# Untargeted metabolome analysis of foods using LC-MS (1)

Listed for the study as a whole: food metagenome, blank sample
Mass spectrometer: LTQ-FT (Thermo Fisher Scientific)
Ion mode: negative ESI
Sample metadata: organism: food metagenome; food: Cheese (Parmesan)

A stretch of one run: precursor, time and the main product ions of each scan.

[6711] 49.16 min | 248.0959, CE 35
230.243 / 9, 204.147 / 56, 200.059 / 15, 185.969 / 6, 156.016 / 77, 130.965 / 4, 128.051 / 8, 125.999 / 4, 115.908 / 100, 100.062 / 2

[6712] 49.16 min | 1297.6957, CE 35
1282.679 / 12, 1281.712 / 58, 1280.672 / 46, 1276.798 / 3, 1022.563 / 5, 1005.685 / 9, 1004.584 / 3, 998.638 / 10, 997.546 / 43, 996.572 / 15, 901.691 / 21, 900.602 / 100, 899.591 / 39, 895.570 / 5, 894.589 / 21, 893.562 / 9, 882.578 / 3, 838.577 / 6, 837.588 / 20, 836.588 / 11, 689.592 / 3, 688.555 / 10, 687.515 / 11, 670.449 / 3, 669.508 / 3, 624.464 / 2, 623.476 / 2, 607.472 / 3, 575.507 / 2, 558.367 / 6, 557.438 / 9, 496.450 / 8, 495.510 / 9, 439.414 / 4, 438.422 / 8, 397.222 / 3

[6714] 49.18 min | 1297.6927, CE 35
1281.775 / 16, 1280.716 / 39, 1279.648 / 27, 1276.003 / 5, 1237.501 / 2, 1021.568 / 6, 1005.615 / 5, 1004.476 / 6, 997.508 / 14, 996.509 / 29, 900.658 / 34, 899.594 / 100, 894.591 / 11, 893.494 / 18, 881.519 / 3, 837.505 / 9, 836.566 / 23, 688.504 / 4, 687.546 / 13, 670.546 / 3, 669.451 / 5, 623.506 / 2, 606.410 / 2, 574.414 / 2, 558.469 / 3, 557.333 / 10, 496.430 / 2, 495.395 / 12, 438.335 / 9, 397.298 / 2

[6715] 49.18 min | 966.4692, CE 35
951.236 / 3, 948.522 / 8, 931.495 / 16, 922.467 / 6, 910.452 / 2, 909.541 / 11, 904.516 / 6, 874.487 / 2, 860.556 / 13, 849.098 / 4, 839.474 / 5, 838.549 / 68, 837.451 / 39, 793.534 / 5, 775.533 / 4, 756.433 / 6, 755.352 / 4, 709.532 / 4, 656.397 / 5, 653.432 / 5, 652.448 / 100, 611.202 / 3, 533.272 / 2, 527.376 / 4, 493.429 / 51, 489.453 / 39, 475.173 / 3, 448.201 / 3, 364.378 / 9, 346.373 / 3, 330.143 / 7

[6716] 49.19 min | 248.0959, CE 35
230.169 / 10, 229.121 / 3, 204.069 / 64, 200.113 / 18, 186.140 / 8, 156.039 / 100, 154.060 / 4, 128.031 / 9, 115.977 / 100, 99.977 / 3

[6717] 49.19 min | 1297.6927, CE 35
1282.798 / 14, 1281.686 / 55, 1280.665 / 45, 1276.886 / 6, 1022.524 / 5, 1005.591 / 7, 1004.634 / 3, 998.628 / 10, 997.606 / 37, 996.687 / 16, 901.603 / 20, 900.567 / 100, 899.573 / 37, 895.639 / 7, 894.539 / 25, 893.577 / 9, 882.529 / 3, 876.613 / 3, 838.548 / 4, 837.537 / 24, 836.676 / 9, 740.613 / 3, 688.475 / 14, 687.485 / 8, 670.399 / 4, 669.424 / 3, 624.580 / 3, 623.638 / 3, 606.507 / 4, 558.513 / 7, 557.369 / 10, 496.485 / 7, 495.467 / 12, 439.439 / 5, 438.364 / 9, 398.326 / 3

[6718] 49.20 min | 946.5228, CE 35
928.561 / 23, 924.254 / 3, 884.562 / 6, 815.516 / 16, 776.476 / 7, 771.551 / 25, 758.516 / 3, 595.480 / 7, 591.465 / 22, 482.379 / 100

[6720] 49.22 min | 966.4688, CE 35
948.422 / 7, 931.506 / 19, 922.676 / 5, 910.377 / 4, 909.608 / 13, 904.621 / 8, 874.711 / 5, 860.487 / 17, 849.487 / 6, 839.569 / 8, 838.497 / 91, 837.489 / 39, 816.420 / 3, 803.604 / 2, 793.637 / 5, 775.443 / 5, 756.505 / 4, 741.295 / 3, 735.110 / 3, 709.482 / 4, 687.308 / 4, 656.333 / 3, 653.556 / 8, 652.394 / 100, 595.422 / 3, 581.460 / 3, 546.407 / 4, 493.274 / 60, 489.290 / 34, 475.382 / 6, 365.417 / 4, 364.233 / 10, 346.232 / 6, 330.250 / 11, 326.157 / 3

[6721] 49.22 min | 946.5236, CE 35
928.554 / 25, 884.752 / 6, 815.488 / 15, 776.463 / 7, 771.508 / 15, 758.602 / 4, 613.414 / 3, 595.412 / 8, 591.439 / 14, 482.419 / 100, 354.291 / 4

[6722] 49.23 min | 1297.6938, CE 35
1282.653 / 17, 1281.668 / 57, 1280.709 / 41, 1280.025 / 4, 1276.605 / 3, 1237.902 / 3, 1169.510 / 3, 1022.623 / 5, 1021.606 / 3, 1005.590 / 8, 998.665 / 11, 997.555 / 40, 996.639 / 18, 901.674 / 20, 900.610 / 100, 899.631 / 54, 895.614 / 6, 894.567 / 26, 893.521 / 11, 882.586 / 4, 838.645 / 7, 837.507 / 23, 836.552 / 14, 688.475 / 16, 687.458 / 10, 670.457 / 4, 669.524 / 5, 574.432 / 3, 558.487 / 5, 557.473 / 10, 496.483 / 8, 495.438 / 12, 439.351 / 5, 438.375 / 13, 398.248 / 3, 397.330 / 4

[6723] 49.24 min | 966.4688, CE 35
949.622 / 8, 948.551 / 10, 932.551 / 11, 931.654 / 11, 922.398 / 4, 910.529 / 14, 909.507 / 12, 905.634 / 4, 904.550 / 5, 861.553 / 14, 860.476 / 13, 839.508 / 54, 838.509 / 67, 837.499 / 39, 817.325 / 5, 803.429 / 4, 794.480 / 4, 793.610 / 6, 775.674 / 8, 757.628 / 3, 756.429 / 6, 755.367 / 4, 710.560 / 4, 666.607 / 3, 657.402 / 4, 656.367 / 5, 653.494 / 44, 652.411 / 100, 494.402 / 18, 493.317 / 47, 490.491 / 14, 489.373 / 32, 365.296 / 4, 364.352 / 9, 346.287 / 5, 330.261 / 13

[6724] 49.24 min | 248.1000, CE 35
230.091 / 10, 229.172 / 3, 204.174 / 64, 200.085 / 19, 186.102 / 3, 182.175 / 2, 156.046 / 83, 134.114 / 2, 131.022 / 2, 128.026 / 7, 125.905 / 2, 115.954 / 100

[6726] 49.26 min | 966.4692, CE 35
948.549 / 9, 931.513 / 15, 922.489 / 3, 909.547 / 14, 904.566 / 7, 860.560 / 20, 849.587 / 3, 839.533 / 8, 838.451 / 100, 837.496 / 36, 793.526 / 5, 775.425 / 7, 756.509 / 3, 755.647 / 3, 710.504 / 3, 694.469 / 4, 678.494 / 3, 670.830 / 3, 656.404 / 7, 653.394 / 8, 652.426 / 97, 608.549 / 4, 494.307 / 7, 493.323 / 59, 489.365 / 29, 365.325 / 3, 364.297 / 11, 346.299 / 4, 342.281 / 2, 331.299 / 2, 330.294 / 11

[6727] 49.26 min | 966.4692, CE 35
949.612 / 7, 948.508 / 7, 932.544 / 11, 931.466 / 14, 922.574 / 5, 910.598 / 10, 909.540 / 18, 905.565 / 5, 904.504 / 4, 861.690 / 6, 860.657 / 7, 840.538 / 4, 839.572 / 43, 838.458 / 80, 837.496 / 31, 794.445 / 5, 793.505 / 6, 776.397 / 6, 775.386 / 3, 756.598 / 4, 755.438 / 4, 687.339 / 3, 657.411 / 3, 656.647 / 5, 653.452 / 40, 652.433 / 100, 611.356 / 3, 527.527 / 3, 494.292 / 14, 493.292 / 46, 490.493 / 7, 489.351 / 47, 475.386 / 3, 364.213 / 6, 346.232 / 5, 330.237 / 16

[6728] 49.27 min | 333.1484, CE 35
315.307 / 5, 289.268 / 63, 285.253 / 30, 271.166 / 3, 261.181 / 14, 253.104 / 10, 241.191 / 15, 228.055 / 4, 217.125 / 12, 202.090 / 100, 184.083 / 35, 169.172 / 2, 166.103 / 10, 147.935 / 95, 130.062 / 45

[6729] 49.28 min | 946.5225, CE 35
928.460 / 35, 884.571 / 4, 817.681 / 2, 815.574 / 13, 776.489 / 10, 771.610 / 23, 702.552 / 6, 613.740 / 4, 595.407 / 9, 591.440 / 20, 566.234 / 2, 482.318 / 100

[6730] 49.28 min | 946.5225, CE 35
929.609 / 31, 928.495 / 20, 924.918 / 4, 885.496 / 2, 884.022 / 3, 833.741 / 3, 816.394 / 16, 815.574 / 14, 777.670 / 7, 776.512 / 7, 772.370 / 14, 771.499 / 14, 710.630 / 2, 646.427 / 3, 613.504 / 6, 596.224 / 5, 595.412 / 4, 592.533 / 8, 591.220 / 19, 483.405 / 51, 482.325 / 100, 463.263 / 4, 422.408 / 2, 354.191 / 5

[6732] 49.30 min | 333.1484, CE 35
289.139 / 52, 285.257 / 26, 261.244 / 18, 253.111 / 10, 245.228 / 3, 241.223 / 11, 217.149 / 9, 201.997 / 100, 183.988 / 31, 178.154 / 2, 166.110 / 9, 147.957 / 77, 140.090 / 2, 130.100 / 48

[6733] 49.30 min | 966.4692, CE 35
949.490 / 6, 948.410 / 6, 932.480 / 8, 931.501 / 23, 923.709 / 5, 922.467 / 5, 910.590 / 12, 909.752 / 12, 905.678 / 4, 904.729 / 3, 861.574 / 10, 860.566 / 8, 847.036 / 5, 839.500 / 51, 838.471 / 100, 837.443 / 33, 817.481 / 3, 816.531 / 3, 794.498 / 6, 793.243 / 3, 776.604 / 6, 756.423 / 4, 653.437 / 49, 652.436 / 91, 611.422 / 4, 533.312 / 4, 528.318 / 3, 494.387 / 19, 493.329 / 63, 490.397 / 12, 489.352 / 38, 365.423 / 4, 364.275 / 10, 346.137 / 6, 331.171 / 3, 330.227 / 11

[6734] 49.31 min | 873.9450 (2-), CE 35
1306.589 / 7, 1305.601 / 7, 1302.843 / 3, 1301.592 / 3, 1209.724 / 19, 1208.649 / 39, 1102.702 / 3, 860.158 / 3, 859.262 / 100, 850.087 / 3, 821.279 / 15, 808.591 / 6, 807.976 / 6, 806.208 / 13, 540.510 / 4, 539.395 / 28, 522.338 / 3, 521.381 / 7, 509.308 / 7, 442.295 / 5, 424.425 / 5

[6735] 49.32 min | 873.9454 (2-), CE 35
1305.564 / 16, 1301.807 / 3, 1209.652 / 6, 1208.585 / 70, 1190.778 / 3, 1187.449 / 4, 1102.590 / 6, 1071.687 / 3, 958.385 / 3, 941.719 / 2, 859.044 / 100, 855.958 / 2, 850.035 / 3, 821.082 / 13, 808.174 / 12, 805.919 / 12, 761.533 / 4, 539.299 / 38, 522.139 / 3, 521.351 / 6, 509.429 / 11, 442.252 / 4, 424.337 / 5

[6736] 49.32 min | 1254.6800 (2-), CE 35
1973.608 / 11, 1967.705 / 12, 1960.899 / 6, 1949.555 / 7, 1948.055 / 5, 1935.531 / 19, 1849.831 / 7, 1834.995 / 10, 1236.640 / 76, 1235.806 / 47, 1233.512 / 18, 1232.322 / 100, 1210.420 / 21, 1209.594 / 7, 1194.024 / 6, 1192.465 / 22, 1189.604 / 12, 1174.689 / 14, 1163.270 / 19, 1125.571 / 74, 1124.611 / 15, 1108.789 / 16, 1105.628 / 15, 1104.611 / 6, 1073.848 / 19, 1061.898 / 15, 1060.937 / 20, 1023.517 / 13, 1009.113 / 9, 894.756 / 8, 893.505 / 10, 856.627 / 14, 825.567 / 5, 638.504 / 9, 473.350 / 11, 408.627 / 9

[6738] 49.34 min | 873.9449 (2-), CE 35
1306.558 / 6, 1305.587 / 11, 1301.698 / 2, 1209.665 / 22, 1208.637 / 46, 1102.530 / 4, 1071.618 / 2, 941.653 / 2, 860.144 / 3, 859.209 / 100, 856.287 / 3, 850.320 / 6, 821.185 / 11, 808.232 / 9, 806.228 / 11, 540.527 / 6, 539.326 / 31, 522.283 / 3, 521.281 / 6, 509.433 / 9, 442.370 / 5, 424.344 / 4

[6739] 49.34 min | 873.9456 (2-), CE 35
1306.513 / 2, 1305.524 / 14, 1301.542 / 5, 1209.745 / 9, 1208.559 / 50, 1190.510 / 2, 1102.736 / 4, 1071.494 / 2, 958.420 / 2, 941.612 / 2, 859.053 / 100, 850.156 / 5, 821.039 / 10, 808.122 / 10, 806.124 / 17, 539.380 / 33, 522.466 / 3, 521.333 / 5, 509.364 / 9, 442.272 / 5, 424.419 / 2

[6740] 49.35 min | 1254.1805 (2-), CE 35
1236.631 / 3, 1235.801 / 2, 1232.126 / 100, 1210.764 / 2, 1210.134 / 36

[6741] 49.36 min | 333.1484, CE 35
315.212 / 3, 289.261 / 39, 285.192 / 19, 261.200 / 19, 253.131 / 7, 241.244 / 9, 217.231 / 5, 202.094 / 100, 184.031 / 30, 178.014 / 3, 166.036 / 6, 148.018 / 52, 130.014 / 39

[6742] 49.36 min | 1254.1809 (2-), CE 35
1999.012 / 4, 1993.430 / 3, 1961.099 / 4, 1926.265 / 3, 1885.041 / 2, 1237.778 / 9, 1236.709 / 24, 1232.588 / 100, 1223.627 / 3, 1210.563 / 38, 1192.893 / 8, 1134.225 / 4, 1126.764 / 5, 1125.642 / 4, 1105.810 / 8, 1092.221 / 2, 1087.478 / 3, 1010.618 / 6, 991.392 / 9, 894.597 / 2, 652.149 / 2, 639.303 / 5, 474.319 / 6, 408.631 / 8

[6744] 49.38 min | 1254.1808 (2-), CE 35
1232.128 / 100, 1210.180 / 44

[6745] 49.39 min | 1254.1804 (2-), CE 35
1232.355 / 100, 1210.436 / 41

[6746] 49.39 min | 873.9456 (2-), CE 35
1305.553 / 16, 1301.663 / 4, 1271.566 / 3, 1209.703 / 8, 1208.606 / 59, 1102.589 / 4, 1071.686 / 3, 958.602 / 3, 941.595 / 2, 859.072 / 100, 850.135 / 5, 821.102 / 15, 812.217 / 3, 807.970 / 12, 806.163 / 11, 539.352 / 33, 522.394 / 3, 521.353 / 9, 509.276 / 12, 442.299 / 3, 424.308 / 3

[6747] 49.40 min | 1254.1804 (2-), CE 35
1996.549 / 9, 1979.995 / 15, 1973.979 / 14, 1964.673 / 10, 1962.291 / 13, 1947.913 / 8, 1942.526 / 7, 1941.053 / 14, 1932.868 / 14, 1882.023 / 14, 1872.112 / 11, 1849.028 / 9, 1727.976 / 31, 1709.778 / 6, 1436.920 / 29, 1236.688 / 29, 1235.513 / 100, 1232.086 / 25, 1218.139 / 25, 1209.958 / 33, 1191.891 / 15, 1165.867 / 24, 1124.438 / 20, 1122.899 / 34, 1037.540 / 16, 1022.494 / 19, 993.885 / 10, 987.807 / 41, 986.766 / 11, 958.894 / 29, 895.101 / 16, 893.082 / 40, 805.704 / 15, 782.547 / 7, 473.193 / 16, 408.093 / 7

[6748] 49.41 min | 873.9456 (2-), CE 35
1307.641 / 3, 1306.708 / 9, 1305.564 / 21, 1302.751 / 3, 1301.740 / 5, 1272.043 / 2, 1210.665 / 7, 1209.653 / 47, 1208.605 / 100, 1191.487 / 3, 1190.454 / 2, 1187.544 / 3, 1102.584 / 6, 1071.484 / 2, 1058.748 / 4, 1057.669 / 3, 941.691 / 3, 859.595 / 96, 858.963 / 96, 856.406 / 4, 850.564 / 6, 849.929 / 3, 821.155 / 24, 808.647 / 6, 807.939 / 13, 806.278 / 28, 781.904 / 3, 681.131 / 4, 540.430 / 11, 539.392 / 54, 522.363 / 9, 521.239 / 15, 510.418 / 2, 509.355 / 21, 442.360 / 6, 424.461 / 7

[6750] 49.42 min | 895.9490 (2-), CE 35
1446.772 / 2, 1377.732 / 7, 1376.736 / 10, 1292.613 / 4, 1291.531 / 10, 881.208 / 46, 878.621 / 100, 876.273 / 2, 875.242 / 10, 873.025 / 2, 872.244 / 55, 869.685 / 17, 865.716 / 14, 865.015 / 20, 863.731 / 24, 862.967 / 6, 857.733 / 2, 856.860 / 2, 856.034 / 2, 854.646 / 10, 838.774 / 7, 831.027 / 4, 830.302 / 3, 823.629 / 2, 821.379 / 3, 789.246 / 16, 780.025 / 4, 774.212 / 3, 765.102 / 3, 723.645 / 2, 722.954 / 7, 688.645 / 5, 688.002 / 17, 610.347 / 2, 482.478 / 14

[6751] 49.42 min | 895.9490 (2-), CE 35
1377.760 / 7, 1376.701 / 8, 1292.663 / 6, 1291.642 / 7, 1274.615 / 2, 886.824 / 2, 882.143 / 5, 881.254 / 45, 879.603 / 9, 878.655 / 100, 875.582 / 6, 874.948 / 7, 873.098 / 10, 872.296 / 45, 870.250 / 11, 869.451 / 6, 866.070 / 11, 865.207 / 35, 864.115 / 10, 863.367 / 28, 861.046 / 2, 857.809 / 2, 854.775 / 9, 838.726 / 11, 830.510 / 4, 799.720 / 2, 789.250 / 18, 780.310 / 4, 774.341 / 2, 723.658 / 6, 722.931 / 7, 714.123 / 3, 688.964 / 3, 688.191 / 23, 483.472 / 3, 482.432 / 14

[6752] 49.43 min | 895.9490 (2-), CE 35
1378.767 / 6, 1377.680 / 11, 1376.747 / 15, 1292.629 / 9, 1291.622 / 14, 887.259 / 9, 882.085 / 17, 881.295 / 73, 879.200 / 100, 878.436 / 91, 875.264 / 18, 873.207 / 25, 872.307 / 80, 870.178 / 12, 869.569 / 6, 865.961 / 46, 865.077 / 29, 864.202 / 21, 863.393 / 29, 860.589 / 4, 857.719 / 5, 855.838 / 6, 854.883 / 14, 839.165 / 10, 838.493 / 7, 830.457 / 6, 822.362 / 5, 790.049 / 7, 789.338 / 22, 780.301 / 6, 774.408 / 6, 723.171 / 11, 688.641 / 23, 687.994 / 17, 483.437 / 5, 482.422 / 19

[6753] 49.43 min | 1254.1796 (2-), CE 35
1232.395 / 100, 1210.458 / 38

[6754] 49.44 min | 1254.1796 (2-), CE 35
1990.106 / 9, 1988.077 / 15, 1972.264 / 9, 1954.568 / 18, 1884.280 / 5, 1441.057 / 8, 1236.534 / 100, 1235.661 / 49, 1210.180 / 49, 1200.474 / 5, 1124.302 / 16, 1104.533 / 7, 1061.781 / 30, 1060.738 / 13, 1056.497 / 39, 1019.417 / 6, 993.761 / 15, 945.625 / 3, 894.612 / 36, 893.990 / 30, 876.470 / 14, 838.808 / 23, 825.575 / 15, 752.384 / 10, 685.323 / 21, 668.303 / 5, 638.353 / 16, 584.311 / 5, 474.286 / 28, 408.622 / 33

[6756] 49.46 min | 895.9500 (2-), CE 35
1377.735 / 7, 1376.744 / 14, 1292.577 / 7, 1291.627 / 13, 1274.704 / 3, 1273.581 / 5, 1220.646 / 3, 881.637 / 24, 880.936 / 40, 879.036 / 52, 878.424 / 100, 875.299 / 15, 873.135 / 5, 872.258 / 65, 869.645 / 20, 866.567 / 6, 865.344 / 46, 864.045 / 9, 863.381 / 34, 860.201 / 5, 857.190 / 4, 854.677 / 15, 838.731 / 17, 830.598 / 5, 821.361 / 3, 815.352 / 4, 808.732 / 3, 789.166 / 21, 780.225 / 6, 774.358 / 5, 723.045 / 12, 718.378 / 3, 714.221 / 3, 688.609 / 6, 687.981 / 31, 482.374 / 18

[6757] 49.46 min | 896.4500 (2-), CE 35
1446.700 / 3, 1377.696 / 10, 1376.635 / 9, 1292.656 / 5, 1291.562 / 10, 1274.762 / 2, 882.188 / 5, 881.262 / 45, 879.545 / 11, 878.681 / 100, 875.399 / 12, 873.089 / 9, 872.209 / 49, 870.636 / 3, 869.699 / 13, 866.087 / 3, 865.305 / 32, 864.101 / 15, 863.302 / 21, 860.639 / 3, 857.430 / 2, 856.352 / 4, 855.183 / 8, 854.479 / 5, 839.237 / 6, 838.531 / 3, 830.632 / 2, 790.056 / 4, 789.165 / 16, 780.227 / 2, 723.154 / 13, 714.148 / 5, 689.036 / 3, 688.184 / 28, 483.289 / 3, 482.323 / 14

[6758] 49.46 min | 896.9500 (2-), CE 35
1378.704 / 4, 1377.652 / 7, 1376.711 / 14, 1292.647 / 10, 1291.604 / 15, 887.310 / 12, 882.073 / 18, 881.301 / 79, 879.259 / 98, 878.502 / 100, 875.297 / 18, 873.254 / 19, 872.300 / 87, 870.259 / 10, 869.482 / 9, 866.608 / 7, 865.763 / 33, 865.086 / 21, 864.215 / 25, 863.421 / 28, 855.652 / 6, 854.824 / 9, 839.667 / 5, 838.817 / 13, 830.495 / 6, 790.137 / 5, 789.258 / 28, 774.336 / 6, 765.276 / 5, 724.071 / 5, 723.179 / 13, 714.264 / 5, 689.155 / 10, 688.218 / 34, 483.437 / 6, 482.383 / 22
